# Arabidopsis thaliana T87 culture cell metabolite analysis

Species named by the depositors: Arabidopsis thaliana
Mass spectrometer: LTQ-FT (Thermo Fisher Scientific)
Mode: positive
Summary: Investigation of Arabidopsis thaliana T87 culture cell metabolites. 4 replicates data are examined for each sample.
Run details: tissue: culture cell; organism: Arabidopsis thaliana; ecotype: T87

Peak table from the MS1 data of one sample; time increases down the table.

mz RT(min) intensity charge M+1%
619.207 6.59 4.8e4 - -
445.195 6.59 4.6e4 - -
252.217 6.59 1.9e4 - -
358.171 6.59 1.8e4 - -
547.151 6.60 1.1e4 - -
509.209 6.62 4.8e4 - -
255.107 6.63 3.7e4 - -
272.131 6.63 1.7e4 - -
1044.338 6.63 1.6e4 - -
522.192 6.63 1.3e4 - -
255.105 6.63 7.8e3 - -
360.145 6.65 5.4e4 - -
300.165 6.65 5.0e4 - -
343.122 6.65 3.4e4 - -
223.466 6.65 1.4e4 - -
684.257 6.66 5.2e4 1 34
730.299 6.66 4.7e4 - -
705.187 6.66 3.9e4 - -
525.122 6.66 3.5e4 - -
544.136 6.66 1.8e4 - -
687.175 6.68 2.9e4 - -
361.602 6.68 1.2e4 - -
342.139 6.69 4.8e4 - -
1369.476 6.69 4.2e4 1 47
351.133 6.69 1.3e4 - -
724.200 6.71 5.7e4 - -
404.177 6.71 4.6e4 - -
363.069 6.71 3.6e4 - -
708.226 6.71 3.2e4 - -
388.186 6.71 2.6e4 - -
523.188 6.71 2.5e4 - -
289.092 6.71 2.4e4 - -
867.239 6.71 1.3e4 - -
1027.356 6.72 3.7e4 - -
811.273 6.72 2.4e4 - -
550.235 6.72 2.4e4 - -
1189.409 6.72 1.6e4 - -
388.176 6.74 5.4e4 1 24
707.202 6.74 2.4e4 - -
365.100 6.74 1.8e4 - -
